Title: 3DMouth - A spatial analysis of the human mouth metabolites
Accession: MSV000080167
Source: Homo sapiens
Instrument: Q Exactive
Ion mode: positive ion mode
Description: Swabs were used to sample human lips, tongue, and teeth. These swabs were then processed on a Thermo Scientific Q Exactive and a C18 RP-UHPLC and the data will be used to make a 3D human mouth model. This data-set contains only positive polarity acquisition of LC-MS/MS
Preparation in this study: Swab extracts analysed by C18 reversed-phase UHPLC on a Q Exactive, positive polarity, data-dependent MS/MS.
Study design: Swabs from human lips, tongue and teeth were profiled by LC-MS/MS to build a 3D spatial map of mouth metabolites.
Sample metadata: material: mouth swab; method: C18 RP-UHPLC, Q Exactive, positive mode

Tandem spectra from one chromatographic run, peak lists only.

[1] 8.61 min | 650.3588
data:
- [91.058, 4]
- [103.076, 100]
- [104.079, 5]
- [147.047, 4]
- [147.101, 26]
- [181.071, 4]
- [207.086, 7]
- [225.043, 19]
- [226.043, 4]
- [237.079, 11]
- [251.112, 4]
- [255.089, 6]
- [281.105, 5]
- [650.359, 4]

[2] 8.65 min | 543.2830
data:
- [89.061, 7]
- [91.058, 7]
- [95.017, 5]
- [103.076, 100]
- [104.080, 5]
- [147.049, 5]
- [147.101, 12]
- [223.064, 4]
- [225.043, 9]
- [237.083, 32]
- [238.084, 8]
- [249.079, 6]
- [255.090, 4]
- [309.278, 9]

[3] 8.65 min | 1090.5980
data:
- [87.045, 3]
- [89.061, 5]
- [95.016, 3]
- [103.076, 100]
- [104.080, 4]
- [115.077, 3]
- [147.049, 5]
- [147.101, 27]
- [181.073, 6]
- [207.090, 6]
- [225.046, 4]
- [237.079, 6]
- [251.117, 4]
- [299.061, 11]

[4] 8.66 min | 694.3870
data:
- [89.060, 8]
- [91.058, 12]
- [103.076, 100]
- [104.079, 6]
- [133.086, 4]
- [147.047, 9]
- [147.101, 27]
- [225.042, 27]
- [226.043, 5]
- [237.079, 8]
- [285.009, 5]
- [309.278, 8]
- [356.070, 5]
- [694.386, 5]

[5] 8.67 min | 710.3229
data:
- [89.060, 9]
- [91.058, 44]
- [103.076, 54]
- [147.101, 15]
- [268.978, 8]
- [285.009, 41]
- [286.009, 10]
- [303.019, 8]
- [309.278, 100]
- [310.281, 21]
- [355.069, 81]
- [356.070, 30]
- [357.068, 10]
- [373.080, 14]

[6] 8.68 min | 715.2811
data:
- [87.045, 1]
- [89.061, 4]
- [91.058, 3]
- [95.017, 3]
- [103.076, 27]
- [104.079, 2]
- [133.086, 2]
- [147.047, 3]
- [147.101, 6]
- [191.073, 1]
- [225.043, 1]
- [359.073, 2]
- [433.240, 2]
- [715.282, 100]

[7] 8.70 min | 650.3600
data:
- [89.060, 5]
- [91.058, 8]
- [103.076, 100]
- [104.079, 5]
- [147.047, 4]
- [147.101, 26]
- [207.086, 6]
- [225.043, 21]
- [226.043, 4]
- [237.079, 11]
- [251.112, 4]
- [255.089, 5]
- [281.105, 5]
- [309.279, 5]

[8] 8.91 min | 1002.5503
data:
- [87.046, 4]
- [89.061, 7]
- [91.058, 4]
- [95.016, 5]
- [103.076, 100]
- [104.080, 5]
- [133.086, 5]
- [147.047, 6]
- [147.101, 23]
- [167.055, 5]
- [181.071, 3]
- [225.046, 4]
- [270.315, 3]
- [299.061, 11]

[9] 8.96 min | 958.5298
data:
- [87.045, 3]
- [89.061, 6]
- [91.058, 4]
- [95.016, 5]
- [103.076, 100]
- [104.079, 5]
- [133.086, 4]
- [147.047, 5]
- [147.101, 22]
- [167.058, 3]
- [181.071, 4]
- [225.043, 3]
- [270.315, 4]
- [299.061, 11]

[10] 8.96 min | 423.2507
data:
- [116.972, 30]
- [116.985, 26]
- [145.016, 24]
- [158.995, 25]
- [173.011, 54]
- [174.990, 79]
- [177.008, 48]
- [189.006, 100]
- [203.021, 35]
- [341.198, 29]
- [359.208, 100]
- [361.205, 31]
- [377.220, 78]
- [395.230, 29]

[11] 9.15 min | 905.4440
data:
- [87.045, 2]
- [89.060, 5]
- [91.058, 2]
- [95.016, 3]
- [103.076, 43]
- [104.079, 3]
- [117.091, 1]
- [133.086, 3]
- [147.047, 3]
- [147.101, 9]
- [167.055, 2]
- [225.042, 2]
- [270.315, 2]
- [905.439, 100]

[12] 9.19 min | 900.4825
data:
- [87.045, 4]
- [89.060, 9]
- [103.076, 100]
- [104.079, 5]
- [115.076, 4]
- [133.086, 6]
- [147.047, 8]
- [147.101, 28]
- [167.055, 17]
- [191.073, 4]
- [225.042, 5]
- [299.061, 18]
- [300.062, 4]
- [900.482, 5]

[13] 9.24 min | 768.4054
data:
- [89.060, 5]
- [103.076, 100]
- [104.079, 5]
- [147.047, 8]
- [147.101, 27]
- [149.045, 4]
- [167.055, 14]
- [191.073, 4]
- [225.043, 5]
- [237.079, 6]
- [299.061, 14]
- [300.062, 4]
- [311.097, 4]
- [768.406, 4]

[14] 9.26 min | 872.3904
data:
- [89.060, 13]
- [91.058, 46]
- [103.076, 90]
- [133.086, 8]
- [147.101, 20]
- [167.055, 23]
- [225.043, 8]
- [342.996, 10]
- [359.028, 100]
- [360.028, 35]
- [361.026, 11]
- [429.088, 49]
- [430.089, 22]
- [431.086, 8]

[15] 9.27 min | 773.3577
data:
- [87.045, 1]
- [89.060, 3]
- [91.058, 2]
- [95.016, 2]
- [103.076, 26]
- [104.079, 2]
- [133.086, 2]
- [147.047, 2]
- [147.101, 6]
- [167.055, 1]
- [225.043, 1]
- [285.008, 1]
- [299.061, 1]
- [773.360, 100]

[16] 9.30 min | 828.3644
data:
- [89.060, 12]
- [91.058, 43]
- [103.076, 91]
- [133.086, 8]
- [147.101, 24]
- [167.055, 23]
- [225.042, 7]
- [342.996, 9]
- [359.028, 100]
- [360.028, 32]
- [361.026, 10]
- [429.088, 55]
- [430.089, 25]
- [431.087, 9]

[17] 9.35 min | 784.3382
data:
- [89.060, 13]
- [91.058, 37]
- [103.076, 100]
- [133.086, 7]
- [147.101, 22]
- [167.055, 22]
- [225.042, 8]
- [342.996, 6]
- [359.028, 81]
- [360.028, 27]
- [361.026, 8]
- [429.088, 46]
- [430.089, 18]
- [431.085, 7]

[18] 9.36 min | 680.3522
data:
- [91.058, 3]
- [103.076, 100]
- [104.079, 5]
- [147.101, 32]
- [167.055, 12]
- [181.071, 5]
- [207.086, 7]
- [225.043, 6]
- [237.079, 10]
- [255.089, 4]
- [281.105, 3]
- [299.061, 11]
- [300.062, 3]
- [311.097, 8]

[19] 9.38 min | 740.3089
data:
- [89.060, 12]
- [91.058, 34]
- [103.076, 100]
- [133.086, 9]
- [147.047, 6]
- [147.101, 19]
- [167.055, 17]
- [225.043, 8]
- [359.028, 74]
- [360.028, 27]
- [361.025, 9]
- [429.088, 39]
- [430.089, 19]
- [431.086, 7]

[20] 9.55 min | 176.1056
data:
- [82.053, 42]
- [93.045, 10]
- [94.053, 15]
- [95.061, 30]
- [122.071, 10]
- [134.071, 57]
- [135.067, 22]
- [135.079, 100]
- [136.074, 13]
- [136.086, 21]
- [137.082, 10]
- [149.082, 11]
- [161.082, 11]
- [176.106, 76]

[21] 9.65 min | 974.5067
data:
- [87.045, 4]
- [89.060, 10]
- [91.058, 6]
- [95.016, 5]
- [103.076, 100]
- [104.079, 5]
- [117.091, 4]
- [133.086, 6]
- [147.047, 9]
- [147.101, 26]
- [167.055, 8]
- [191.073, 5]
- [239.095, 17]
- [299.061, 10]

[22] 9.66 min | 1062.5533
data:
- [87.045, 5]
- [89.060, 13]
- [91.058, 6]
- [95.017, 4]
- [103.076, 100]
- [104.079, 4]
- [117.092, 4]
- [133.088, 6]
- [147.047, 8]
- [147.101, 25]
- [167.055, 6]
- [225.043, 4]
- [239.095, 13]
- [299.061, 8]

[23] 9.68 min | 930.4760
data:
- [87.045, 5]
- [89.060, 9]
- [91.058, 6]
- [95.016, 5]
- [103.076, 100]
- [104.079, 4]
- [133.086, 4]
- [147.047, 9]
- [147.101, 23]
- [167.055, 8]
- [191.073, 4]
- [239.095, 16]
- [299.061, 10]
- [930.473, 4]

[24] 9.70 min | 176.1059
data:
- [82.053, 37]
- [93.045, 10]
- [94.053, 18]
- [95.061, 27]
- [108.068, 10]
- [110.072, 8]
- [122.071, 10]
- [134.071, 59]
- [135.067, 18]
- [135.079, 100]
- [136.074, 10]
- [136.086, 21]
- [161.082, 11]
- [176.106, 65]

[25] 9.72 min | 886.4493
data:
- [89.060, 6]
- [91.058, 6]
- [103.076, 100]
- [104.079, 5]
- [133.086, 4]
- [147.047, 10]
- [147.101, 23]
- [167.055, 7]
- [191.073, 4]
- [225.043, 4]
- [237.079, 4]
- [239.095, 15]
- [299.061, 9]
- [886.449, 4]

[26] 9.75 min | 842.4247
data:
- [89.060, 6]
- [91.058, 5]
- [95.016, 4]
- [103.076, 100]
- [104.079, 5]
- [115.076, 4]
- [147.047, 8]
- [147.101, 26]
- [167.055, 7]
- [191.073, 3]
- [225.043, 5]
- [237.079, 6]
- [239.095, 14]
- [299.061, 10]

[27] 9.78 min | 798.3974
data:
- [89.061, 4]
- [91.058, 6]
- [95.016, 3]
- [103.076, 100]
- [104.080, 5]
- [147.047, 4]
- [147.101, 25]
- [167.055, 6]
- [207.087, 4]
- [225.043, 4]
- [237.079, 6]
- [239.095, 10]
- [299.061, 8]
- [311.098, 3]

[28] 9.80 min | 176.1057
data:
- [82.053, 43]
- [93.045, 12]
- [94.053, 18]
- [95.061, 32]
- [108.069, 11]
- [120.056, 10]
- [122.071, 9]
- [134.071, 60]
- [135.067, 16]
- [135.079, 100]
- [136.074, 10]
- [136.086, 19]
- [161.082, 10]
- [176.106, 74]

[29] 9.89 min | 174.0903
data:
- [82.053, 32]
- [83.061, 9]
- [92.037, 38]
- [93.045, 18]
- [94.053, 15]
- [95.061, 15]
- [107.061, 9]
- [128.143, 24]
- [132.056, 9]
- [133.064, 37]
- [134.071, 64]
- [135.079, 100]
- [148.087, 11]
- [174.090, 89]

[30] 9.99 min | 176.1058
data:
- [82.053, 35]
- [93.045, 8]
- [94.053, 14]
- [95.061, 26]
- [108.069, 9]
- [120.056, 7]
- [122.071, 7]
- [134.071, 52]
- [135.079, 100]
- [136.074, 7]
- [136.086, 16]
- [153.090, 9]
- [161.082, 9]
- [176.106, 73]

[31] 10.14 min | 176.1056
data:
- [82.053, 33]
- [93.045, 10]
- [94.053, 16]
- [95.061, 25]
- [108.068, 9]
- [120.056, 7]
- [122.071, 7]
- [134.071, 56]
- [135.079, 100]
- [136.074, 10]
- [136.086, 16]
- [153.089, 7]
- [161.082, 9]
- [176.106, 65]

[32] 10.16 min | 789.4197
data:
- [87.045, 4]
- [89.060, 13]
- [91.058, 5]
- [95.017, 7]
- [103.076, 100]
- [104.079, 6]
- [133.088, 8]
- [147.049, 8]
- [147.101, 19]
- [177.115, 3]
- [225.046, 5]
- [299.066, 4]
- [309.279, 7]
- [359.035, 3]

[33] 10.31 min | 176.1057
data:
- [82.053, 35]
- [93.045, 9]
- [94.053, 16]
- [95.061, 24]
- [108.068, 9]
- [120.056, 7]
- [134.071, 53]
- [135.067, 13]
- [135.079, 100]
- [136.074, 8]
- [136.086, 16]
- [153.089, 7]
- [161.082, 9]
- [176.106, 67]

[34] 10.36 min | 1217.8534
data:
- [89.061, 2]
- [91.059, 1]
- [95.017, 1]
- [103.076, 24]
- [104.080, 1]
- [133.087, 1]
- [147.102, 5]
- [255.234, 1]
- [269.252, 1]
- [299.065, 1]
- [638.248, 1]
- [935.609, 1]
- [991.673, 1]
- [1217.846, 100]

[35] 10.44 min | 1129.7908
data:
- [89.061, 3]
- [91.059, 2]
- [95.017, 1]
- [103.076, 24]
- [104.080, 2]
- [133.087, 1]
- [147.049, 1]
- [147.102, 5]
- [225.047, 2]
- [255.231, 3]
- [269.247, 3]
- [847.558, 1]
- [903.616, 2]
- [1129.794, 100]

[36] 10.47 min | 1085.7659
data:
- [89.061, 4]
- [91.059, 1]
- [95.017, 2]
- [103.076, 28]
- [104.080, 2]
- [133.087, 1]
- [147.049, 2]
- [147.101, 7]
- [225.045, 1]
- [255.232, 3]
- [269.252, 2]
- [803.527, 1]
- [859.591, 2]
- [1085.766, 100]

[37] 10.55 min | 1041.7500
data:
- [87.045, 2]
- [89.060, 6]
- [91.059, 2]
- [95.017, 5]
- [103.076, 55]
- [104.080, 3]
- [133.086, 4]
- [147.049, 3]
- [147.103, 11]
- [225.045, 2]
- [255.236, 10]
- [269.246, 8]
- [299.062, 4]
- [1041.740, 100]

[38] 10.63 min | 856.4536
data:
- [87.045, 3]
- [89.060, 11]
- [91.059, 6]
- [95.017, 5]
- [103.076, 100]
- [104.080, 5]
- [117.092, 3]
- [133.086, 6]
- [147.047, 8]
- [147.101, 22]
- [195.052, 2]
- [225.047, 5]
- [299.066, 4]
- [359.034, 4]

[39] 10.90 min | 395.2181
data:
- [116.972, 54]
- [130.161, 34]
- [173.013, 54]
- [174.992, 64]
- [177.008, 53]
- [189.006, 93]
- [191.004, 29]
- [203.024, 35]
- [330.825, 36]
- [331.178, 92]
- [332.820, 32]
- [333.180, 33]
- [349.188, 100]
- [367.206, 38]

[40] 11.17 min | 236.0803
data:
- [111.045, 7]
- [155.070, 39]
- [163.030, 15]
- [169.933, 22]
- [173.083, 8]
- [183.915, 19]
- [201.923, 28]
- [203.938, 22]
- [213.922, 100]
- [214.089, 13]
- [214.926, 10]
- [219.936, 11]
- [231.933, 22]
- [236.080, 50]

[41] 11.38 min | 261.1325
data:
- [83.050, 12]
- [111.044, 18]
- [113.965, 9]
- [114.093, 6]
- [149.025, 34]
- [155.072, 100]
- [156.076, 12]
- [173.081, 25]
- [206.891, 12]
- [224.902, 19]
- [237.908, 32]
- [255.922, 15]
- [256.890, 13]
- [261.133, 43]

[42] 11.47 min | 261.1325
data:
- [83.051, 12]
- [84.961, 11]
- [111.046, 19]
- [113.965, 6]
- [114.092, 10]
- [129.056, 13]
- [149.023, 31]
- [155.070, 100]
- [173.081, 39]
- [224.901, 12]
- [237.908, 30]
- [255.923, 11]
- [256.889, 9]
- [261.132, 51]

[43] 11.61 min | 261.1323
data:
- [83.050, 5]
- [84.961, 5]
- [111.046, 12]
- [113.965, 4]
- [114.093, 5]
- [129.056, 4]
- [149.025, 22]
- [155.070, 100]
- [156.075, 8]
- [173.081, 25]
- [224.902, 5]
- [237.909, 20]
- [256.854, 5]
- [261.132, 46]

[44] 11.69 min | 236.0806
data:
- [155.070, 17]
- [163.028, 7]
- [169.933, 14]
- [173.083, 6]
- [183.912, 15]
- [201.922, 22]
- [203.938, 23]
- [213.922, 100]
- [214.089, 5]
- [214.926, 9]
- [217.111, 4]
- [219.933, 11]
- [231.937, 21]
- [236.080, 15]

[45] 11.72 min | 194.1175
data:
- [82.935, 3]
- [89.061, 9]
- [107.051, 4]
- [118.955, 3]
- [135.046, 55]
- [136.049, 6]
- [141.972, 7]
- [142.980, 9]
- [144.984, 3]
- [149.964, 5]
- [170.976, 17]
- [172.980, 4]
- [188.928, 7]
- [194.121, 100]

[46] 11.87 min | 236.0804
data:
- [111.046, 5]
- [155.070, 14]
- [163.030, 6]
- [169.933, 19]
- [173.081, 9]
- [183.912, 13]
- [193.100, 5]
- [201.922, 23]
- [203.941, 22]
- [213.922, 100]
- [214.926, 8]
- [219.933, 13]
- [231.933, 19]
- [236.080, 19]

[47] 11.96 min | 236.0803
data:
- [155.072, 16]
- [163.028, 8]
- [169.933, 20]
- [173.083, 8]
- [183.915, 16]
- [193.100, 5]
- [201.926, 23]
- [203.938, 25]
- [213.922, 100]
- [214.088, 5]
- [214.923, 8]
- [219.933, 10]
- [231.933, 19]
- [236.081, 16]
